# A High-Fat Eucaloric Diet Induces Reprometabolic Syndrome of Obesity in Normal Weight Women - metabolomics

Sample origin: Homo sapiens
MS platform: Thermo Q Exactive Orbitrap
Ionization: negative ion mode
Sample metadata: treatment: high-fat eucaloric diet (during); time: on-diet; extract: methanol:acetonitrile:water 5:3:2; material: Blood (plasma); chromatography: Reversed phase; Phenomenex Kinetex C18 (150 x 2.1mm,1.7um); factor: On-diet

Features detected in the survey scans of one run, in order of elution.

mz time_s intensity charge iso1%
332.922 100 6.4e4 - -
378.923 100 6.2e4 - -
430.899 100 6.1e4 - -
432.894 100 5.9e4 - -
446.874 100 5.8e4 - -
416.920 100 5.7e4 - -
304.928 100 5.5e4 - -
446.910 100 5.3e4 - -
402.905 100 4.3e4 - -
408.876 100 4.2e4 - -
476.863 100 4.1e4 - -
490.879 100 4.0e4 - -
422.892 100 4.0e4 - -
296.921 100 3.8e4 - -
332.901 100 3.8e4 - -
484.850 100 3.6e4 - -
316.927 100 3.5e4 - -
394.899 100 3.5e4 - -
326.912 100 3.4e4 - -
514.860 100 3.3e4 - -
358.923 100 3.2e4 - -
432.858 100 3.2e4 - -
400.889 100 3.1e4 - -
380.882 100 3.1e4 - -
346.917 100 3.0e4 - -
500.824 100 3.0e4 - -
544.851 100 3.0e4 - -
468.876 100 2.8e4 - -
554.796 100 2.7e4 - -
416.884 100 2.6e4 - -
476.901 100 2.4e4 - -
486.866 100 2.4e4 - -
129.954 100 2.3e4 - -
340.928 100 2.3e4 - -
530.835 100 2.2e4 - -
278.930 100 2.2e4 - -
143.969 100 2.2e4 - -
199.069 100 2.1e4 - -
243.075 100 2.0e4 - -
262.956 100 1.7e4 - -
218.963 101 1.2e5 - -
192.957 101 1.2e5 - -
310.898 101 1.0e5 - -
266.929 101 9.5e4 - -
212.921 101 8.6e4 - -
158.969 101 7.8e4 - -
350.891 101 7.5e4 - -
336.875 101 7.2e4 - -
296.883 101 7.2e4 - -
364.870 101 6.3e4 - -
418.879 101 5.2e4 - -
264.914 101 5.1e4 - -
282.904 101 4.1e4 - -
404.863 101 3.8e4 - -
434.852 101 3.6e4 - -
386.873 101 3.6e4 - -
348.875 101 3.5e4 - -
394.860 101 3.0e4 - -
416.863 101 3.0e4 - -
462.848 101 2.8e4 - -
312.896 101 2.7e4 - -
470.834 101 2.6e4 - -
183.138 101 8.8e4 - -
229.060 101 5.1e4 - -
352.849 101 2.6e4 - -
129.975 101 2.3e4 - -
276.920 101 1.9e4 - -
144.953 102 1.6e5 - -
252.914 102 1.0e5 - -
320.901 102 7.4e4 - -
334.860 102 6.8e4 - -
268.888 102 5.2e4 - -
402.847 102 3.9e4 - -
418.821 102 2.7e4 - -
350.834 102 2.3e4 - -
184.925 102 2.2e4 - -
346.865 102 1.8e4 - -
260.945 102 1.7e4 - -
236.940 102 1.0e5 - -
318.886 102 8.2e4 - -
227.129 102 8.2e4 - -
266.872 102 5.3e4 - -
239.093 102 4.7e4 - -
118.930 102 4.4e4 - -
207.066 102 4.0e4 - -
200.889 102 3.7e4 - -
330.891 102 2.9e4 - -
340.881 102 2.4e4 - -
252.896 102 2.4e4 - -
374.852 102 2.1e4 - -
354.897 102 1.7e4 - -
100.963 103 2.4e5 - -
229.144 103 2.2e5 1 16
250.898 103 1.6e5 - -
76.987 103 1.3e5 - -
216.898 103 6.9e4 - -
306.865 103 2.4e4 - -
132.029 103 2.4e4 - -
104.017 103 2.0e4 - -
182.910 103 1.7e4 - -
314.917 103 1.6e4 - -
178.941 103 4.3e5 - -
234.924 103 2.0e5 - -
256.920 103 1.2e5 - -
168.951 103 9.3e4 - -
116.958 103 6.6e4 - -
302.912 103 6.3e4 - -
222.903 103 5.7e4 - -
248.940 103 5.5e4 - -
166.936 103 5.4e4 - -
257.066 103 3.9e4 - -
284.886 103 3.8e4 - -
290.891 103 3.7e4 - -
180.939 103 3.6e4 - -
160.949 103 3.6e4 - -
268.912 103 3.0e4 - -
194.936 103 2.7e4 - -
131.045 103 2.5e4 - -
118.013 103 2.0e4 - -
358.878 103 1.7e4 - -
74.023 103 3.6e5 - -
159.102 103 1.9e5 - -
215.071 103 1.6e5 - -
200.924 103 1.4e5 - -
150.946 103 1.0e5 - -
222.872 103 4.9e4 - -
270.935 103 4.6e4 - -
213.113 103 3.5e4 - -
294.875 103 3.2e4 - -
274.917 103 3.2e4 - -
156.041 103 3.1e4 - -
112.014 103 3.0e4 - -
179.941 103 2.6e4 - -
324.907 103 2.6e4 - -
114.030 103 2.5e4 - -
182.009 103 2.4e4 - -
106.013 103 2.3e4 - -
104.953 103 2.2e4 - -
288.875 103 2.1e4 - -
149.060 104 2.5e5 - -
214.145 104 2.4e5 - -
134.046 104 6.9e4 - -
141.029 104 6.2e4 - -
127.014 104 4.5e4 - -
73.015 104 3.9e4 - -
139.014 104 2.4e4 - -
136.014 104 2.1e4 - -
73.039 104 5.0e4 - -
349.203 104 4.4e4 - -
128.045 104 3.4e4 - -
107.024 105 3.0e5 - -
111.019 105 2.2e5 - -
287.044 105 2.1e5 - -
391.104 105 1.5e5 - -
129.029 105 1.3e5 - -
127.112 105 1.3e5 - -
262.621 105 1.3e5 - -
178.066 105 1.3e5 - -
101.034 105 1.1e5 - -
169.086 105 9.2e4 - -
126.030 105 8.5e4 - -
245.140 105 8.1e4 - -
219.077 105 5.1e4 - -
187.097 105 3.0e4 - -
225.064 105 3.1e5 - -
243.160 105 2.1e5 - -
551.251 105 1.8e5 - -
299.071 105 1.8e5 - -
275.122 105 1.6e5 - -
241.039 105 1.5e5 - -
151.050 105 1.0e5 - -
293.052 105 7.9e4 - -
309.027 105 6.4e4 - -
116.049 105 5.8e4 - -
301.060 105 5.1e4 - -
265.057 105 4.8e4 - -
164.071 105 4.4e4 - -
125.034 105 3.1e5 - -
245.049 105 3.0e5 - -
228.160 105 2.5e5 - -
311.666 105 2.5e5 - -
140.045 105 2.2e5 - -
138.030 105 1.1e5 - -
112.039 105 9.8e4 - -
185.074 105 9.8e4 - -
183.102 105 8.8e4 - -
94.028 105 7.2e4 - -
553.267 105 6.3e4 - -
509.240 105 6.0e4 - -
191.057 105 5.6e4 - -
182.056 105 4.7e4 - -
167.057 105 4.5e4 - -
194.057 105 4.2e4 - -
177.967 105 4.0e4 - -
165.041 105 3.8e4 - -
278.902 105 3.8e4 - -
142.982 105 3.6e4 - -
167.046 105 3.6e4 - -
191.074 105 3.5e4 - -
132.019 105 3.4e4 - -
